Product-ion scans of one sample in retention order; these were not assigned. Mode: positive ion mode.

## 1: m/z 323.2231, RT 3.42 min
peak_list <- data.frame(mz = c(168.0807, 136.0512, 185.1091, 153.0798, 169.0846, 137.0553, 108.0529, 93.0396, 121.0741, 150.0672, 95.0558, 140.0820, 69.0363, 186.1127, 323.2213, 91.0238, 108.0152, 124.0515, 79.0212, 139.0881, 112.0123, 125.0736, 107.0579, 138.0697, 282.3022),
  intensity = c(100, 82, 21, 10, 8, 7, 6, 4, 3, 2, 2, 2, 2, 2, 2, 2, 2, 1, 1, 1, 1, 1, 1, 1, 1))

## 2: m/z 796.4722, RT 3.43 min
peak_list <- data.frame(mz = c(383.2833, 199.1262, 156.0799, 414.1797, 256.1766, 541.2809, 483.3147, 128.0822, 796.4706, 384.2876, 415.1825, 794.4573, 329.1242, 116.0432, 243.1578, 213.1424, 171.1284, 100.0828, 481.2471, 484.3165, 157.0819, 554.3033, 182.0956, 200.1300, 468.3404, 542.2845, 552.2893, 301.1244, 129.0852, 330.1249, 778.4598, 257.1786, 482.2537, 681.4025, 453.2529, 451.2390),
  intensity = c(100, 76, 70, 58, 43, 41, 33, 29, 24, 23, 21, 21, 21, 21, 19, 17, 17, 13, 13, 11, 11, 11, 10, 9, 8, 8, 7, 7, 7, 7, 6, 6, 6, 6, 6, 5))

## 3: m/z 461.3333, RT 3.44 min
peak_list <- data.frame(mz = c(168.0807, 185.1089, 136.0511, 323.2228, 153.0795, 169.0840, 324.2263, 392.1864, 186.1123, 390.1897, 137.0547, 354.2118, 120.0754, 406.2025, 291.1945, 391.1920, 356.2088, 404.2046, 108.0526, 139.0876, 428.1652, 154.0825, 393.1900, 121.0752, 93.0397, 325.2291, 69.0360, 394.1850, 321.2068, 355.2136, 368.2275),
  intensity = c(100, 61, 53, 48, 14, 10, 10, 8, 6, 6, 5, 4, 3, 2, 2, 2, 2, 2, 2, 2, 2, 1, 1, 1, 1, 1, 1, 1, 1, 1, 1))

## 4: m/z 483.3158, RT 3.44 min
peak_list <- data.frame(mz = c(483.3160, 345.2062, 408.2220, 346.2090, 481.2999, 410.2197, 409.2245, 446.1966, 444.2002, 343.1910, 428.1516, 347.2113, 411.2222),
  intensity = c(100, 20, 4, 4, 3, 2, 1, 1, 1, 1, 1, 1, 1))

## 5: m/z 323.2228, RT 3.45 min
peak_list <- data.frame(mz = c(168.0806, 136.0512, 185.1087, 153.0794, 169.0835, 137.0561, 108.0530, 93.0399, 69.0366, 323.2231, 150.0677, 95.0570, 81.0371, 91.0236, 121.0746, 186.1122, 108.0150, 135.0645, 126.0298, 112.0111, 118.0394, 139.0869, 97.0354, 138.0609),
  intensity = c(100, 84, 21, 8, 7, 7, 7, 3, 3, 2, 2, 2, 2, 2, 2, 2, 2, 1, 1, 1, 1, 1, 1, 1))

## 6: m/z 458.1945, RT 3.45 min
peak_list <- data.frame(mz = c(168.0808, 185.1089, 390.1894, 136.0510, 323.2227, 392.1862, 354.2115, 404.2055, 120.0754, 153.0795, 391.1927, 406.2025, 428.1644, 426.1668, 368.2274, 169.0842, 356.2086, 324.2258, 355.2141, 422.2167, 405.2087, 440.1841, 393.1895, 442.1797, 186.1120, 137.0549, 321.2068, 458.1936, 102.0621, 88.0448, 424.2153, 291.1946, 427.1707, 109.0735, 108.0527, 394.1839),
  intensity = c(100, 58, 54, 52, 47, 31, 24, 18, 14, 13, 12, 10, 10, 9, 7, 6, 6, 5, 5, 5, 4, 4, 4, 4, 4, 3, 3, 3, 3, 3, 3, 2, 2, 2, 2, 2))

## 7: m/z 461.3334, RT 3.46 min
peak_list <- data.frame(mz = c(168.0808, 185.1089, 136.0511, 323.2229, 392.1867, 390.1894, 354.2108, 406.2033, 120.0754, 391.1928, 153.0796, 404.2052, 356.2086, 169.0841, 428.1644, 324.2263, 393.1895, 368.2275, 394.1847, 355.2140, 186.1124, 137.0547, 405.2091, 88.0447, 442.1811, 424.2143, 370.2252, 430.1618, 407.2061, 102.0626, 426.1665, 429.1673, 369.2310, 121.0764, 291.1951, 357.2122),
  intensity = c(100, 60, 52, 45, 44, 35, 24, 15, 15, 14, 13, 11, 11, 11, 11, 10, 9, 8, 8, 7, 7, 5, 5, 4, 4, 4, 4, 4, 3, 3, 3, 3, 3, 2, 2, 2))

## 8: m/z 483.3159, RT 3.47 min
peak_list <- data.frame(mz = c(483.3155, 408.2211, 345.2057, 410.2189, 409.2243, 446.1966, 444.1985, 481.2996, 346.2097, 411.2225, 372.2432, 445.2021, 428.1534, 447.1985, 343.1907, 375.1633, 448.1936, 430.1502, 319.0985, 392.1748, 373.2472, 329.1745),
  intensity = c(100, 24, 21, 12, 7, 7, 5, 5, 4, 3, 2, 2, 2, 2, 1, 1, 1, 1, 1, 1, 1, 1))

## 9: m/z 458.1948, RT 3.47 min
peak_list <- data.frame(mz = c(390.1891, 392.1865, 354.2109, 168.0808, 404.2052, 120.0753, 185.1088, 391.1924, 136.0511, 323.2228, 406.2027, 428.1643, 426.1670, 368.2271, 356.2090, 355.2148, 422.2167, 405.2094, 393.1893, 442.1810, 440.1829, 458.1945, 102.0623, 88.0446, 153.0797, 424.2148, 427.1706, 394.1843, 370.2253, 369.2310, 169.0838, 407.2062, 321.2069, 430.1618, 324.2263, 423.2217),
  intensity = c(100, 56, 45, 43, 34, 24, 24, 23, 22, 20, 18, 18, 18, 15, 11, 10, 9, 8, 7, 7, 6, 6, 5, 5, 5, 5, 4, 4, 4, 3, 3, 2, 2, 2, 2, 2))

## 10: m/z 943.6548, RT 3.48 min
peak_list <- data.frame(mz = c(483.3159, 484.3194, 446.1968, 444.1993, 481.3007, 485.3220, 482.1750, 408.2211, 447.2009, 445.2025, 484.1725, 482.3036, 448.1945, 410.2188, 483.1802, 480.1779, 409.2259),
  intensity = c(100, 30, 11, 8, 7, 5, 4, 4, 3, 3, 2, 2, 2, 2, 2, 1, 1))

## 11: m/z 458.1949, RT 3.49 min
peak_list <- data.frame(mz = c(390.1893, 392.1867, 354.2112, 404.2055, 120.0753, 391.1926, 406.2027, 368.2275, 426.1667, 428.1640, 356.2089, 355.2150, 168.0807, 422.2168, 88.0449, 405.2082, 393.1899, 102.0626, 442.1807, 440.1830, 458.1947, 136.0515, 185.1095, 424.2137, 370.2257, 323.2228, 394.1856, 427.1710, 369.2312, 407.2061, 429.1685, 121.0780, 423.2200, 357.2120, 430.1620, 142.0628),
  intensity = c(100, 56, 50, 34, 27, 22, 19, 16, 15, 15, 12, 11, 10, 8, 8, 8, 7, 7, 6, 6, 5, 5, 5, 4, 4, 4, 3, 3, 3, 3, 2, 2, 2, 2, 2, 2))

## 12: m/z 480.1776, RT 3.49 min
peak_list <- data.frame(mz = c(408.2215, 444.1990, 410.2188, 409.2250, 446.1961, 372.2436, 445.2025, 428.1530, 345.2064, 411.2212, 392.1750, 447.1982, 464.1303, 430.1480, 373.2459, 343.1942),
  intensity = c(100, 30, 26, 20, 17, 9, 6, 5, 5, 3, 2, 2, 2, 2, 1, 1))

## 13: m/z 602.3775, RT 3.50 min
peak_list <- data.frame(mz = c(602.3773, 362.1863, 262.1281, 489.2902, 363.1888, 490.2931, 210.1326, 263.1310, 502.3212, 376.2023, 364.1925, 232.1152, 250.1273, 224.1485, 306.1195, 491.2937, 120.0148, 100.0826, 194.1372, 238.0905, 180.1181, 211.1332, 433.2283, 264.1319, 503.3331, 310.1552, 225.1503),
  intensity = c(100, 53, 29, 16, 11, 5, 5, 4, 2, 1, 1, 1, 1, 1, 1, 1, 1, 1, 1, 1, 1, 1, 1, 1, 1, 1, 1))

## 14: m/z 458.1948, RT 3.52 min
peak_list <- data.frame(mz = c(390.1893, 392.1868, 354.2113, 404.2056, 120.0754, 391.1924, 406.2029, 426.1672, 428.1650, 368.2279, 356.2090, 355.2147, 422.2153, 393.1895, 405.2089, 88.0450, 442.1807, 440.1830, 102.0627, 458.1942, 424.2144, 370.2258, 394.1853, 427.1712, 369.2310, 407.2058, 121.0788, 357.2096, 441.1880, 423.2205, 429.1666, 430.1630, 168.0806, 318.2332, 408.2019, 142.0627),
  intensity = c(100, 56, 48, 35, 25, 22, 19, 17, 16, 15, 12, 10, 9, 8, 7, 6, 6, 6, 6, 6, 5, 4, 3, 3, 3, 2, 2, 2, 2, 2, 2, 2, 1, 1, 1, 1))

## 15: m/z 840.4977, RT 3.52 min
peak_list <- data.frame(mz = c(397.2994, 444.1905, 156.0796, 571.2939, 270.1935, 840.4974, 213.1425, 359.1344, 398.3031, 445.1938, 572.2964, 243.1555, 482.3546, 116.0435, 128.0816, 598.3309, 182.0980, 513.2753, 725.4325, 100.0830, 331.1384, 271.1971, 360.1368, 446.1924, 822.4874, 182.0436, 573.2966, 483.3589, 157.0831, 495.2640, 399.3061, 726.4358, 137.1080, 214.1462, 599.3332, 580.3196),
  intensity = c(100, 69, 47, 42, 31, 28, 26, 25, 25, 18, 15, 13, 13, 13, 12, 9, 8, 8, 7, 7, 6, 6, 6, 5, 5, 5, 4, 4, 4, 4, 4, 4, 4, 3, 3, 3))

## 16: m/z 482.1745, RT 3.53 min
peak_list <- data.frame(mz = c(408.2214, 410.2194, 444.1991, 409.2249, 446.1964, 372.2433, 445.2025, 411.2220, 428.1523, 447.2002, 448.1949, 430.1510, 373.2452, 392.1725, 466.1277),
  intensity = c(100, 33, 30, 24, 18, 10, 6, 6, 5, 4, 3, 3, 2, 2, 1))

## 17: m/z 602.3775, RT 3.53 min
peak_list <- data.frame(mz = c(602.3771, 362.1858, 262.1279, 489.2903, 363.1887, 490.2936, 263.1320, 210.1320, 502.3222, 232.1154, 364.1982, 180.1192, 224.1476, 376.2028, 600.3625, 109.0731, 222.1292, 120.0151, 250.1273, 183.0426, 194.1364, 211.1337, 167.0843, 599.3400),
  intensity = c(100, 60, 30, 19, 13, 6, 5, 4, 2, 2, 2, 1, 1, 1, 1, 1, 1, 1, 1, 1, 1, 1, 1, 1))

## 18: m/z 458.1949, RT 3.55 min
peak_list <- data.frame(mz = c(390.1892, 392.1866, 354.2115, 404.2053, 120.0752, 391.1938, 406.2030, 426.1677, 368.2279, 428.1643, 356.2087, 355.2146, 422.2178, 405.2087, 393.1895, 442.1819, 440.1834, 458.1937, 88.0449, 102.0628, 424.2142, 427.1703, 394.1842, 370.2249, 369.2335, 407.2074, 121.0784, 429.1685, 430.1633, 357.2107, 423.2199, 142.0619, 441.1864, 168.0808, 408.2013, 318.2335),
  intensity = c(100, 59, 48, 35, 25, 22, 18, 17, 16, 15, 11, 10, 8, 8, 6, 6, 6, 6, 5, 5, 5, 4, 3, 3, 3, 2, 2, 2, 2, 2, 2, 2, 1, 1, 1, 1))

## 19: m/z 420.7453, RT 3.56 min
peak_list <- data.frame(mz = c(100.0830, 182.0436, 331.1381, 116.0439, 397.3001, 359.1346, 121.0385, 270.1937, 137.1081, 243.1551, 201.1056, 418.2651, 355.2505, 332.1419, 126.9960, 150.0680, 398.3029, 101.0866, 154.0461, 360.1380, 183.0464, 98.9973, 264.1112, 155.1203, 271.1972, 276.0926, 135.0556, 318.1794, 244.1580, 364.2184, 336.1908, 356.2539, 184.0394, 182.0979, 70.0314, 179.0518),
  intensity = c(100, 47, 39, 32, 26, 25, 23, 23, 21, 21, 14, 12, 10, 9, 8, 7, 7, 7, 6, 6, 5, 4, 4, 4, 4, 4, 3, 3, 3, 3, 3, 2, 2, 2, 2, 2))

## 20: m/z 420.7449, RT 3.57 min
peak_list <- data.frame(mz = c(100.0830, 182.0437, 331.1388, 116.0437, 397.2995, 359.1339, 270.1933, 121.0385, 137.1081, 243.1555, 201.1051, 332.1406, 355.2506, 150.0686, 126.9956, 154.0458, 418.2658, 101.0863, 398.3026, 360.1374, 98.9972, 183.0469, 271.1965, 276.0927, 264.1096, 318.1783, 135.0560, 155.1211, 138.1111, 242.1024, 102.0264, 244.1584, 179.0501, 336.1894, 364.2180, 184.0400),
  intensity = c(100, 50, 39, 35, 26, 23, 22, 22, 21, 20, 13, 9, 9, 8, 8, 7, 7, 7, 6, 6, 5, 5, 4, 4, 4, 3, 3, 3, 3, 3, 3, 3, 2, 2, 2, 2))

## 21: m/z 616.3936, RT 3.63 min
peak_list <- data.frame(mz = c(616.3934, 376.2026, 262.1281, 503.3064, 377.2062, 504.3100, 224.1483, 263.1313, 246.1320, 378.2101, 516.3399, 264.1398, 277.1756, 505.3127, 324.1690, 540.0054, 225.1509, 320.1364, 197.0600, 196.1505, 194.1359, 180.1190),
  intensity = c(100, 55, 26, 18, 13, 5, 5, 4, 2, 2, 1, 1, 1, 1, 1, 1, 1, 1, 1, 1, 1, 1))

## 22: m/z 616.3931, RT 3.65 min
peak_list <- data.frame(mz = c(616.3929, 376.2026, 262.1281, 503.3068, 377.2062, 504.3099, 224.1485, 263.1313, 246.1324, 378.2088, 516.3391, 505.3129, 264.1418, 320.1369, 197.0596, 277.1769, 225.1507, 324.1689, 222.1323, 180.1178, 196.1513, 100.0829, 120.0160, 194.1355),
  intensity = c(100, 55, 25, 18, 13, 5, 4, 4, 2, 2, 2, 1, 1, 1, 1, 1, 1, 1, 1, 1, 1, 1, 1, 1))

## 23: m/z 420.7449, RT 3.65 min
peak_list <- data.frame(mz = c(100.0830, 182.0437, 116.0436, 331.1383, 359.1340, 397.2994, 121.0383, 270.1930, 137.1079, 243.1559, 201.1053, 126.9959, 332.1411, 355.2503, 154.0459, 101.0860, 150.0683, 382.3258, 183.0471, 360.1380, 398.3035, 102.0620, 98.9968, 135.0562, 244.1584, 276.0919, 264.1092, 271.1969, 70.0313, 102.0261, 318.1783, 418.3029, 242.1024, 95.0558, 122.0411, 333.1386),
  intensity = c(100, 46, 37, 35, 23, 22, 20, 19, 17, 17, 11, 8, 8, 8, 7, 7, 6, 6, 5, 5, 5, 5, 4, 4, 4, 4, 3, 3, 3, 3, 3, 2, 2, 2, 2, 2))

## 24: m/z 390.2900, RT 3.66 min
peak_list <- data.frame(mz = c(358.2428, 322.2645, 372.2592, 336.2809, 360.2404, 120.0754, 359.2463, 323.2677, 374.2569, 373.2620, 88.0447, 337.2835, 102.0630, 121.0765, 257.2126, 145.0775, 361.2426, 105.0410, 133.0768, 142.0621, 354.2916, 93.0397, 119.0592, 107.0576, 147.0935, 95.0560, 81.0371, 324.2713, 130.0598, 159.0948, 135.0933, 161.1111, 129.0520, 109.0751, 131.0609, 375.2590),
  intensity = c(100, 85, 33, 30, 29, 22, 22, 19, 11, 7, 7, 7, 5, 4, 4, 4, 4, 4, 3, 3, 3, 3, 3, 2, 2, 2, 2, 2, 2, 2, 2, 2, 2, 2, 2, 2))

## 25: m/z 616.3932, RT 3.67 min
peak_list <- data.frame(mz = c(616.3932, 376.2022, 262.1280, 503.3068, 377.2061, 504.3097, 224.1486, 263.1311, 246.1320, 378.2083, 516.3391, 277.1758, 320.1365, 505.3129, 264.1414, 197.0601, 225.1522, 194.1355, 324.1678, 180.1183, 100.0828, 222.1324),
  intensity = c(100, 60, 26, 18, 13, 5, 4, 4, 2, 2, 2, 1, 1, 1, 1, 1, 1, 1, 1, 1, 1, 1))

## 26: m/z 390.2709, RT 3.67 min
peak_list <- data.frame(mz = c(322.2642, 358.2420, 336.2802, 372.2584, 360.2402, 323.2674, 120.0753, 359.2455, 374.2565, 337.2837, 88.0447, 390.2690, 354.2910, 373.2622, 102.0624, 361.2435, 142.0621, 324.2712, 121.0771, 130.0615, 129.0530, 98.0305, 156.0800, 107.0571, 375.2638),
  intensity = c(100, 69, 30, 21, 21, 19, 18, 15, 7, 7, 6, 6, 6, 5, 4, 3, 3, 2, 2, 2, 2, 1, 1, 1, 1))

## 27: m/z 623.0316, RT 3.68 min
peak_list <- data.frame(mz = c(623.0317, 540.0043, 477.9861, 558.0146, 475.9896, 393.9637, 455.9831, 413.9702, 415.9666, 331.9441, 541.0067, 351.9518, 224.1482, 289.9315, 457.9795, 290.9149, 353.9463, 478.9851),
  intensity = c(100, 83, 33, 26, 17, 17, 15, 12, 11, 10, 9, 7, 6, 5, 5, 4, 4, 4))

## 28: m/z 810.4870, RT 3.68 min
peak_list <- data.frame(mz = c(397.2994, 414.1787, 156.0794, 541.2814, 270.1931, 329.1220, 810.4858, 398.3032, 213.1427, 116.0440, 415.1816, 542.2847, 243.1560, 128.0818, 482.3571, 568.3199, 483.2660, 182.0978, 100.0831, 695.4211, 330.1259, 301.1260, 543.2843, 792.4763, 271.1971, 416.1796, 182.0439, 465.2523, 137.1079, 696.4298, 483.3561, 550.3077, 214.1463, 157.0823, 399.3068, 224.1478),
  intensity = c(100, 66, 47, 45, 32, 27, 26, 25, 24, 19, 18, 15, 14, 12, 9, 9, 9, 8, 8, 7, 7, 7, 6, 5, 5, 5, 5, 4, 4, 4, 3, 3, 3, 3, 3, 3))

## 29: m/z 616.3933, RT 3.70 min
peak_list <- data.frame(mz = c(616.3934, 376.2024, 262.1280, 503.3067, 377.2061, 504.3102, 224.1483, 263.1313, 246.1322, 516.3389, 378.2090, 264.1413, 277.1757, 505.3131, 196.1513, 320.1374, 180.1190, 225.1516, 197.0598, 194.1350, 324.1686),
  intensity = c(100, 63, 28, 18, 14, 5, 5, 4, 2, 2, 2, 1, 1, 1, 1, 1, 1, 1, 1, 1, 1))

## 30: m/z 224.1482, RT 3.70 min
peak_list <- data.frame(mz = c(152.0477, 124.0500, 224.1489, 83.0177, 147.0569, 182.0960, 166.0640, 128.0367, 153.0519, 181.0893, 91.0238, 119.0583, 145.0421, 180.1552, 125.0531, 98.0679, 155.0372, 183.0986, 129.0449, 117.0463, 138.0687, 107.0219, 168.0800, 132.0301, 97.0339, 167.0740, 108.0511, 105.0416, 125.0252),
  intensity = c(100, 27, 15, 10, 8, 8, 7, 7, 6, 4, 3, 3, 3, 2, 2, 2, 2, 2, 2, 2, 2, 2, 2, 2, 2, 1, 1, 1, 1))

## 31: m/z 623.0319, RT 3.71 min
peak_list <- data.frame(mz = c(623.0319, 540.0037, 477.9854, 558.0150, 475.9891, 393.9639, 455.9834, 224.1480, 413.9704, 415.9673, 331.9451, 541.0062, 351.9524, 457.9791, 289.9307, 478.9833, 353.9481),
  intensity = c(100, 89, 32, 29, 19, 17, 16, 12, 12, 12, 10, 10, 7, 5, 5, 4, 4))

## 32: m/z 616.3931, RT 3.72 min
peak_list <- data.frame(mz = c(616.3931, 376.2020, 262.1279, 503.3063, 377.2057, 224.1484, 504.3098, 263.1315, 378.2079, 246.1321, 516.3384, 277.1758, 264.1411, 320.1363, 197.0599, 505.3116, 324.1675, 194.1355, 196.1510, 180.1180, 225.1515, 100.0828),
  intensity = c(100, 71, 31, 19, 16, 6, 5, 5, 2, 2, 2, 1, 1, 1, 1, 1, 1, 1, 1, 1, 1, 1))

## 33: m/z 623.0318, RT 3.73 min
peak_list <- data.frame(mz = c(623.0321, 540.0044, 477.9860, 224.1481, 558.0150, 393.9649, 475.9893, 455.9835, 413.9712, 415.9669, 541.0071, 331.9443, 351.9510, 289.9317, 457.9802, 329.9478, 290.9162),
  intensity = c(100, 85, 31, 29, 25, 19, 17, 15, 11, 11, 9, 9, 7, 6, 5, 4, 4))

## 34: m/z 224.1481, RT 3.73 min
peak_list <- data.frame(mz = c(152.0480, 124.0498, 224.1470, 83.0167, 147.0573, 128.0352, 153.0519, 166.0651, 182.0970, 91.0249, 119.0588, 129.0443, 125.0506, 168.0829, 138.0718, 132.0324, 148.0614, 136.0894, 145.0399, 164.1193, 100.0822, 98.0648),
  intensity = c(100, 23, 13, 9, 9, 9, 8, 5, 4, 4, 3, 2, 2, 2, 2, 2, 2, 1, 1, 1, 1, 1))

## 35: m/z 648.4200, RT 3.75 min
peak_list <- data.frame(mz = c(648.4204, 376.2024, 262.1278, 408.2300, 503.3068, 535.3337, 616.3931, 224.1486, 377.2065, 409.2341, 294.1564, 380.1967, 253.0910, 617.3975, 504.3078, 536.3362, 263.1327, 246.1329, 493.2827, 324.1691, 474.2903, 252.1068, 381.2010, 295.1590, 378.2092, 180.1181, 264.1396, 225.1516, 410.2369, 505.3119, 197.0584, 222.1340, 548.3640, 447.2412, 494.2881),
  intensity = c(100, 23, 19, 18, 10, 9, 9, 7, 5, 4, 4, 4, 4, 3, 3, 3, 2, 2, 2, 1, 1, 1, 1, 1, 1, 1, 1, 1, 1, 1, 1, 1, 1, 1, 1))

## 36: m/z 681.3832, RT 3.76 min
peak_list <- data.frame(mz = c(681.3829, 425.2095, 507.2908, 426.2130, 279.1450, 224.1490, 251.1113, 508.2955, 632.3598, 616.3941, 252.1154, 427.2159),
  intensity = c(100, 16, 5, 4, 3, 3, 2, 2, 1, 1, 1, 1))

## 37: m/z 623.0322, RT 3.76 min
peak_list <- data.frame(mz = c(623.0317, 540.0039, 224.1485, 477.9857, 558.0149, 475.9904, 393.9639, 455.9838, 415.9662, 413.9710, 541.0063, 225.1519, 331.9449, 351.9513, 457.9785, 289.9314, 478.9824),
  intensity = c(100, 89, 87, 32, 28, 18, 17, 15, 11, 10, 10, 8, 8, 7, 5, 5, 4))

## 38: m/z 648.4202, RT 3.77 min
peak_list <- data.frame(mz = c(648.4198, 376.2021, 262.1278, 408.2303, 503.3065, 616.3929, 535.3329, 224.1483, 377.2067, 409.2348, 294.1564, 253.0906, 380.1971, 263.1313, 617.3948, 504.3094, 536.3360, 493.2835, 246.1322, 324.1684, 252.1070, 180.1180, 474.2896, 197.0602, 225.1508, 378.2097, 381.2000, 410.2334, 320.1359, 264.1423, 548.3687, 618.4022, 537.3422, 222.1307, 295.1591, 265.1382),
  intensity = c(100, 27, 23, 22, 11, 10, 9, 7, 6, 5, 5, 4, 4, 4, 3, 3, 3, 2, 2, 1, 1, 1, 1, 1, 1, 1, 1, 1, 1, 1, 1, 1, 1, 1, 1, 1))

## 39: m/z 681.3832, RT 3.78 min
peak_list <- data.frame(mz = c(681.3829, 425.2096, 507.2918, 426.2129, 279.1431, 251.1112, 224.1471, 508.2918, 427.2136, 616.3929, 439.2237, 632.3564),
  intensity = c(100, 18, 6, 3, 3, 3, 2, 1, 1, 1, 1, 1))

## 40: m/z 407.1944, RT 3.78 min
peak_list <- data.frame(mz = c(105.0050, 105.0414, 303.1259, 251.0924, 407.1941, 106.0452, 106.0088, 225.0745, 329.1433, 304.1302, 103.0252, 252.0956, 199.0580, 79.0209, 330.1477, 95.0191, 226.0761),
  intensity = c(100, 86, 31, 22, 20, 10, 9, 7, 7, 7, 4, 3, 3, 2, 2, 2, 2))

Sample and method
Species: Moorena bouillonii
Acquired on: impact HD
This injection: latitude and longitude as deposited: 13.44 N, 144.63 E; shrimp association: shrimp; extract: dichloromethane-methanol (2:1); material: cyanobacterial biomass; setting: Guam
Project: Moorena bouillonii extracts
Accession: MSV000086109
